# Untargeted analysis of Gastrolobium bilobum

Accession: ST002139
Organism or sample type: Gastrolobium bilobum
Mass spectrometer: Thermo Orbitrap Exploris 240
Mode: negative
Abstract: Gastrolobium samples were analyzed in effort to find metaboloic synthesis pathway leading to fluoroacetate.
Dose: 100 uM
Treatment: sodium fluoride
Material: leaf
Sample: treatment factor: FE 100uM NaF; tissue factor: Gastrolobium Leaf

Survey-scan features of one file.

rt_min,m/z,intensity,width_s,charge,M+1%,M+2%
1.12,191.056,6.1e4,2,-,-,-
1.13,92.034,4.6e5,2,-,-,-
1.13,200.074,7.5e4,2,-,-,-
1.13,433.208,2.2e5,2,-,-,-
1.13,250.003,1.4e5,4,-,-,-
1.13,325.078,1.4e5,5,-,-,-
1.13,293.052,1.2e5,2,-,-,-
1.13,228.084,1.1e5,2,-,-,-
1.13,220.009,9.5e4,3,-,-,-
1.13,309.026,7.7e4,2,-,-,-
1.13,100.004,7.7e4,3,-,-,-
1.13,321.083,6.3e4,2,-,-,-
1.13,203.019,4.2e5,3,1,9,-
1.13,181.037,2.4e5,3,-,-,-
1.13,365.073,1.5e5,4,-,-,-
1.13,356.013,1.2e5,2,-,-,-
1.13,211.986,9.3e4,2,-,-,-
1.13,210.992,7.7e4,1,-,-,-
1.13,198.027,7.3e4,1,-,-,-
1.13,204.086,6.7e4,2,-,-,-
1.14,450.199,1.0e5,1,-,-,-
1.14,171.008,8.8e4,2,-,-,-
1.14,101.015,8.4e4,2,-,-,-
1.14,117.019,8.0e4,3,-,-,-
1.14,453.217,5.7e4,1,-,-,-
1.14,175.061,4.4e5,5,-,-,-
1.14,100.934,2.6e5,6,-,-,-
1.14,234.956,2.5e5,2,-,-,-
1.14,173.046,2.0e5,3,-,-,-
1.14,434.094,1.9e5,2,-,-,-
1.14,280.031,1.8e5,3,-,-,-
1.14,292.031,1.0e5,3,-,-,-
1.14,87.009,7.7e4,2,-,-,-
1.14,479.177,6.3e4,1,-,-,-
1.14,239.015,6.1e4,4,-,-,-
1.14,306.016,4.6e5,6,-,-,-
1.14,215.093,4.6e5,2,-,-,-
1.14,136.035,4.3e5,4,-,-,-
1.14,229.997,4.2e5,6,-,-,-
1.14,218.993,1.5e5,3,-,-,-
1.14,353.109,1.3e5,4,-,-,-
1.14,270.946,1.1e5,3,-,-,-
1.14,400.945,1.1e5,3,-,-,-
1.14,242.067,3.5e5,3,-,-,-
1.14,379.101,3.1e5,2,1,22,-
1.14,272.944,1.3e5,2,-,-,-
1.14,280.961,1.0e5,2,-,-,-
1.14,165.019,8.8e4,4,-,-,-
1.14,302.944,8.0e4,3,-,-,-
1.14,287.996,6.9e4,2,-,-,-
1.15,337.078,1.5e5,4,-,-,-
1.15,291.948,9.0e4,3,-,-,-
1.15,237.033,8.0e4,1,-,-,-
1.15,177.068,7.6e4,4,-,-,-
1.15,230.006,1.4e5,3,-,-,-
1.15,407.119,7.1e4,2,-,-,-
1.15,327.024,1.5e5,3,-,-,-
1.15,351.057,1.5e5,3,-,-,-
1.15,419.085,7.5e4,2,-,-,-
1.15,257.025,3.3e5,6,-,-,-
1.15,233.930,1.6e5,9,-,-,-
1.15,271.006,1.6e5,3,-,-,-
1.15,418.082,1.5e5,3,-,-,-
1.15,547.157,9.5e4,5,-,-,-
1.15,331.948,9.4e4,5,-,-,-
1.15,57.976,6.6e4,2,-,-,-
1.15,63.504,6.4e4,2,-,-,-
1.16,245.007,1.1e5,4,-,-,-
1.16,322.989,8.3e4,2,-,-,-
1.16,116.929,2.1e5,4,-,-,-
1.16,348.949,1.4e5,2,-,-,-
1.16,307.935,8.1e4,4,-,-,-
1.16,324.986,7.4e4,2,-,-,-
1.16,232.004,6.4e4,2,-,-,-
1.16,417.079,5.5e5,3,-,-,-
1.16,311.050,3.3e5,3,1,24,-
1.16,358.059,2.0e5,3,-,-,-
1.16,284.056,1.6e5,3,-,-,-
1.16,487.132,1.1e5,2,-,-,-
1.16,176.065,1.0e5,3,-,-,-
1.16,200.058,9.3e4,2,-,-,-
1.16,75.009,7.1e4,1,-,-,-
1.16,292.078,3.7e5,3,-,-,-
1.16,230.999,1.3e5,4,-,-,-
1.16,88.004,1.2e5,6,-,-,-
1.16,159.030,1.2e5,3,-,-,-
1.16,129.936,1.1e5,10,-,-,-
1.16,317.088,7.8e4,3,-,-,-
1.16,173.926,2.2e5,10,-,-,-
1.16,226.012,1.1e5,7,-,-,-
1.16,123.048,8.1e4,4,-,-,-
1.17,149.046,3.8e5,6,-,-,-
1.17,246.072,2.6e5,3,-,-,-
1.17,388.992,1.8e5,3,-,-,-
1.17,383.990,1.5e5,2,-,-,-
1.17,311.169,1.2e5,3,-,-,-
1.17,66.010,1.0e5,4,-,-,-
1.17,105.038,8.5e4,5,-,-,-
1.17,129.976,7.3e4,4,-,-,-
1.17,286.053,6.3e4,1,-,-,-
1.17,76.515,6.1e4,2,-,-,-
1.17,342.987,3.6e5,3,1,19,-
1.17,310.071,3.3e5,3,-,-,-
1.17,407.052,2.2e5,3,-,-,-
1.17,248.079,2.1e5,4,-,-,-
1.17,282.049,1.9e5,3,-,-,-
1.17,359.061,9.9e4,4,-,-,-
1.17,390.870,7.2e4,7,-,-,-
1.17,293.081,1.7e5,3,-,-,-
1.17,202.073,1.5e5,5,-,-,-
1.17,321.083,1.1e5,3,-,-,-
1.17,302.046,9.3e4,4,-,-,-
1.17,312.078,7.3e4,2,-,-,-
1.17,309.068,7.0e5,3,-,-,-
1.17,294.085,2.8e5,3,-,-,-
1.17,360.998,1.5e5,3,-,-,-
1.17,341.099,6.7e4,1,-,-,-
1.17,323.023,6.2e4,1,-,-,-
1.18,136.052,4.1e5,6,-,-,-
1.18,391.136,3.4e5,2,-,-,-
1.18,283.042,1.7e5,3,-,-,-
1.18,340.921,1.2e5,3,-,-,-
1.18,68.996,9.1e4,5,-,-,-
1.18,410.974,9.0e4,1,-,-,-
1.18,244.985,6.7e4,5,-,-,-
1.18,311.075,5.5e5,3,-,-,-
1.18,333.094,1.5e5,2,-,-,-
1.18,283.052,9.6e4,3,-,-,-
1.18,111.020,8.2e4,4,-,-,-
1.18,439.182,6.1e4,1,-,-,-
1.18,244.059,6.0e4,1,-,-,-
1.18,61.021,1.8e5,4,-,-,-
1.18,247.076,1.2e5,3,-,-,-
1.18,84.009,8.1e4,1,-,-,-
1.18,284.046,7.2e4,2,-,-,-
1.18,133.051,6.5e4,2,-,-,-
1.18,195.051,5.9e5,6,1,16,9
1.18,117.019,7.1e4,1,-,-,-
1.18,145.942,5.7e4,1,-,-,-
1.19,254.002,1.4e5,2,-,-,-
1.19,118.041,1.2e5,4,-,-,-
1.19,131.035,6.8e4,2,-,-,-
1.19,144.943,6.6e4,1,-,-,-
1.19,153.059,2.2e5,5,-,-,-
1.19,126.905,7.0e4,1,-,-,-
1.19,325.114,3.2e5,3,1,22,-
1.19,87.009,7.5e4,1,-,-,-
1.19,347.098,7.2e4,1,-,-,-
1.19,178.815,5.9e4,1,-,-,-
1.19,236.985,5.8e4,2,-,-,-
1.19,199.065,3.8e5,6,-,-,-
1.19,315.085,1.0e5,2,-,-,-
1.19,399.918,7.5e4,2,-,-,-
1.20,268.055,5.2e5,6,-,-,-
1.20,192.036,4.8e5,4,-,-,-
1.20,342.104,4.8e5,2,1,17,12
1.20,302.136,1.5e5,3,-,-,-
1.20,308.074,1.0e5,3,-,-,-
1.20,216.055,8.5e4,3,-,-,-
1.20,63.993,7.9e4,3,-,-,-
1.20,436.875,7.8e4,3,-,-,-
1.20,489.198,6.4e4,1,-,-,-
1.20,328.079,6.9e5,2,1,21,9
1.20,272.026,2.9e5,6,-,-,-
1.20,212.041,1.4e5,3,-,-,-
1.20,258.916,1.3e5,6,-,-,-
1.20,252.979,6.5e4,3,-,-,-
1.20,298.985,6.3e4,3,-,-,-
1.20,150.049,5.9e4,3,-,-,-
1.20,197.043,2.2e5,7,-,-,-
1.20,74.024,2.1e5,6,-,-,-
1.20,116.929,1.9e5,6,-,-,-
1.20,185.022,1.3e5,3,-,-,-
1.20,189.036,9.5e4,3,-,-,-
1.20,307.083,9.5e4,2,-,-,-
1.20,449.203,9.0e4,7,-,-,-
1.20,280.916,8.2e4,5,-,-,-
1.20,148.070,8.1e4,2,-,-,-
1.20,259.029,1.6e5,2,-,-,-
1.20,128.960,1.5e5,6,-,-,-
1.20,68.002,1.0e5,3,-,-,-
1.21,57.035,1.3e5,2,-,-,-
1.21,318.052,1.1e5,6,-,-,-
1.21,102.020,7.2e4,2,-,-,-
1.21,84.009,6.9e5,2,-,-,-
1.21,146.939,6.5e5,11,-,-,-
1.21,50.246,5.7e4,1,-,-,-
1.21,146.966,4.5e5,4,-,-,-
1.21,234.062,5.5e4,2,-,-,-
1.21,129.019,6.8e5,2,-,-,-
1.21,474.235,1.9e5,1,-,-,-
1.21,344.979,9.4e4,2,-,-,-
1.21,366.857,8.5e4,9,-,-,-
1.21,136.910,6.8e4,3,-,-,-
1.22,244.094,1.6e5,2,-,-,-
1.22,157.872,1.1e5,6,-,-,-
1.22,444.172,1.1e5,3,-,-,-
1.22,201.027,7.1e4,2,-,-,-
1.22,323.024,5.7e4,4,-,-,-
1.22,425.195,3.3e5,2,1,27,28
1.22,227.054,9.8e4,5,-,-,-
1.22,68.996,8.8e4,2,-,-,-
1.22,342.141,8.0e4,3,-,-,-
1.22,275.052,8.0e4,2,-,-,-
1.22,124.984,6.5e4,4,-,-,-
1.22,253.031,2.9e5,8,-,-,-
1.22,207.919,2.3e5,6,-,-,-
1.22,188.933,1.4e5,6,-,-,-
1.22,102.949,1.4e5,4,-,-,-
1.22,325.150,1.2e5,4,-,-,-
1.22,503.211,8.2e4,2,-,-,-
1.22,307.935,6.9e4,1,-,-,-
1.22,340.125,6.1e4,3,-,-,-
1.22,144.943,6.7e4,2,-,-,-
1.22,447.094,6.6e4,2,-,-,-
1.23,243.899,1.9e5,3,-,-,-
1.23,466.193,1.5e5,4,-,-,-
1.23,213.883,6.8e4,3,-,-,-
1.23,163.929,6.6e4,3,-,-,-
1.23,408.151,6.4e4,2,-,-,-
1.23,155.874,1.9e5,9,-,-,-
1.23,189.932,1.3e5,7,-,-,-
1.23,461.167,2.2e5,2,-,-,-
1.23,248.040,6.3e4,5,-,-,-
1.24,478.157,3.8e5,2,1,20,-
1.24,323.135,9.3e4,6,-,-,-
1.24,245.895,6.9e4,3,-,-,-
1.24,141.868,9.6e4,5,-,-,-
1.24,451.138,8.5e4,2,-,-,-
1.24,212.885,1.5e5,4,-,-,-
1.24,394.099,1.5e5,2,-,-,-
1.24,102.949,1.3e5,3,-,-,-
1.24,462.170,8.3e4,1,-,-,-
1.24,388.092,7.8e4,3,-,-,-
1.24,171.947,6.4e4,5,-,-,-
1.24,338.859,5.7e4,4,-,-,-
1.24,331.104,9.5e4,2,-,-,-
1.24,311.135,7.3e4,3,-,-,-
1.24,328.125,6.4e4,2,-,-,-
1.25,551.271,1.6e5,2,1,30,-
1.25,506.188,1.5e5,2,1,23,-
1.25,377.109,1.3e5,2,-,-,-
1.25,489.198,9.3e4,3,-,-,-
1.25,216.877,5.0e5,5,-,-,-
1.25,281.052,2.4e5,4,-,-,-
1.25,568.261,1.7e5,1,1,30,-
1.25,423.179,8.6e4,3,-,-,-
1.25,165.023,6.7e4,8,-,-,-
1.25,215.880,6.5e4,2,-,-,-
1.25,241.899,4.5e5,4,-,-,-
1.25,450.198,4.1e5,3,-,-,-
1.25,191.855,3.0e5,7,-,-,-
1.25,224.909,1.3e5,4,-,-,-
1.25,194.924,7.5e4,5,-,-,-
1.25,197.890,1.6e5,3,-,-,-
1.25,192.929,1.5e5,7,-,-,-
1.25,245.984,1.4e5,6,-,-,-
1.25,186.898,9.4e4,5,-,-,-
1.25,146.923,7.4e4,8,-,-,-
1.25,458.152,6.7e4,1,-,-,-
1.26,189.077,3.0e5,2,-,-,-
1.26,252.075,1.6e5,3,-,-,-
1.26,99.009,6.5e5,2,-,-,-
1.26,185.866,1.8e5,6,-,-,-
1.26,180.900,1.5e5,5,-,-,-
1.26,168.887,6.7e4,4,-,-,-
1.26,387.134,3.3e5,4,-,-,-
1.26,451.201,1.1e5,2,-,-,-
1.26,170.871,8.7e4,3,-,-,-
1.26,191.932,6.6e4,5,-,-,-
1.26,159.887,6.1e4,5,-,-,-
1.26,336.859,1.5e5,4,-,-,-
1.26,456.172,1.1e5,1,-,-,-
1.26,427.161,7.2e4,3,-,-,-
1.26,172.868,6.7e4,4,-,-,-
1.27,386.841,1.4e5,4,-,-,-
1.27,143.865,6.7e4,5,-,-,-
1.27,239.903,6.3e4,5,-,-,-
1.27,179.038,7.9e4,3,-,-,-
1.27,439.182,7.6e4,1,-,-,-
1.27,285.909,6.8e4,2,-,-,-
1.27,369.140,5.8e5,3,1,21,7
1.27,437.127,1.9e5,3,-,-,-
1.27,161.082,1.6e5,3,-,-,-
1.27,361.109,1.0e5,3,-,-,-
1.27,250.043,6.3e4,2,-,-,-
1.27,340.837,5.8e4,5,-,-,-
1.27,359.112,3.2e5,3,-,-,-
1.28,388.136,1.1e5,3,-,-,-
1.28,441.162,4.3e5,1,1,35,17
1.28,218.944,5.6e4,3,-,-,-
1.28,103.004,5.6e5,1,-,-,-
1.28,360.055,3.1e5,2,-,-,-
1.28,186.056,1.6e5,1,-,-,-
1.28,283.042,8.6e4,2,-,-,-
1.28,284.036,2.5e5,2,-,-,-
1.28,68.002,1.1e5,1,-,-,-
1.28,185.007,8.1e4,4,-,-,-
1.28,465.144,7.2e4,2,-,-,-
1.28,172.954,7.1e4,4,-,-,-
1.28,427.145,6.2e4,1,-,-,-
1.29,367.099,6.5e4,1,-,-,-
1.29,138.860,8.4e4,5,-,-,-
1.29,410.052,7.3e4,2,-,-,-
1.29,224.803,7.0e4,4,-,-,-
1.29,362.875,1.5e5,4,1,29,-
1.29,206.915,4.1e5,3,-,-,-
1.29,291.036,2.4e5,3,1,24,-
1.29,257.947,2.0e5,3,1,23,-
1.29,361.089,8.4e4,3,-,-,-
1.30,350.073,4.0e5,1,1,17,-
1.30,273.002,1.1e5,2,-,-,-
1.30,235.918,1.0e5,3,-,-,-
1.30,258.031,9.4e4,2,-,-,-
1.30,436.073,8.9e4,2,-,-,-
1.30,381.031,6.1e4,2,-,-,-
1.30,233.936,2.0e5,3,-,-,-
1.30,519.172,1.4e5,2,1,40,-
1.30,201.997,1.4e5,3,-,-,-
1.30,299.053,9.5e4,3,-,-,-
1.30,433.208,4.1e5,2,1,23,-
1.30,301.015,3.9e5,3,1,20,-
1.30,505.229,2.0e5,1,1,44,-
1.30,231.012,1.6e5,3,-,-,-
1.30,214.918,1.5e5,2,-,-,-
1.30,388.890,1.2e5,3,-,-,-
1.30,216.916,1.1e5,2,-,-,-
1.30,178.815,8.0e4,3,-,-,-
1.30,208.912,1.4e5,2,-,-,-
1.30,199.942,1.2e5,3,-,-,-
1.30,274.950,9.7e4,2,-,-,-
1.31,73.029,4.4e5,3,-,-,-
1.31,288.965,4.3e5,2,1,33,17
1.31,136.863,4.1e5,5,-,-,-
1.31,461.167,1.6e5,1,1,26,-
1.31,242.892,1.3e5,3,-,-,-
1.31,310.947,1.0e5,2,-,-,-
1.31,533.187,8.4e4,2,-,-,-
1.31,261.025,7.9e4,2,-,-,-
1.31,478.157,2.1e5,1,1,29,-
1.31,244.889,9.2e4,2,-,-,-
1.31,74.033,6.8e4,1,-,-,-
1.31,287.958,6.1e4,3,-,-,-
1.31,227.060,6.1e4,2,-,-,-
1.31,59.014,3.8e5,3,-,-,-
1.31,68.996,7.8e4,6,-,-,-
1.31,277.861,1.2e5,2,-,-,-
1.31,269.911,1.1e5,3,-,-,-
1.31,227.054,6.9e4,1,-,-,-
1.31,170.833,6.0e4,6,-,-,-
1.32,295.031,6.3e5,4,1,15,-
1.32,89.024,6.2e5,3,-,-,-
1.32,164.836,3.1e5,6,-,-,-
1.32,261.892,1.9e5,2,-,-,-
1.32,279.858,1.3e5,2,-,-,-
1.32,299.866,1.1e5,1,-,-,-
1.32,243.881,1.1e5,1,-,-,-
1.32,284.932,9.1e4,4,-,-,-
1.32,189.004,6.4e5,2,1,9,-
1.32,255.822,4.3e5,1,-,-,-
1.32,161.009,2.8e5,3,-,-,-
1.32,279.036,2.5e5,4,1,22,-
1.32,291.135,2.0e5,1,-,-,-
1.32,259.816,1.9e5,1,-,-,-
1.32,217.947,8.6e4,4,-,-,-
1.32,301.863,7.3e4,1,-,-,-
1.32,257.819,4.3e5,2,-,-,-
1.32,245.130,2.2e5,1,1,21,-
1.32,186.056,2.1e5,1,-,-,-
1.32,263.889,1.1e5,2,-,-,-
1.32,197.808,8.3e4,3,-,-,-
1.32,243.932,8.2e4,3,-,-,-
1.32,195.811,7.5e4,1,-,-,-
1.32,227.869,6.2e4,2,-,-,-
1.32,370.099,2.1e5,2,-,-,-
1.32,252.073,1.5e5,2,-,-,-
1.32,353.109,1.4e5,2,-,-,-
1.32,297.869,1.2e5,1,-,-,-
1.32,202.018,7.9e4,2,-,-,-
1.33,93.008,5.1e5,28,-,-,-
1.33,159.030,4.1e5,2,1,9,-
1.33,283.031,2.4e5,3,-,-,-
1.33,492.172,1.1e5,1,-,-,-
1.33,192.900,8.9e4,2,-,-,-
1.33,475.182,2.1e5,2,1,27,-
1.33,334.102,1.0e5,1,-,-,-
1.33,258.916,7.9e4,2,-,-,-
1.33,224.005,6.9e5,3,1,6,-
1.33,205.994,3.0e5,3,-,-,-
1.33,297.119,2.4e5,2,1,19,-
1.33,248.925,2.2e5,4,-,-,-
1.33,250.922,1.8e5,3,-,-,-
1.33,287.090,8.3e4,2,-,-,-
1.33,196.986,6.6e4,3,-,-,-
1.33,269.053,4.8e5,1,1,20,7
1.33,216.993,1.6e5,3,-,-,-
1.33,343.010,8.3e4,3,-,-,-
1.33,386.841,8.2e4,2,-,-,-
1.33,275.002,7.0e4,3,-,-,-
1.34,293.013,4.1e5,2,-,-,-
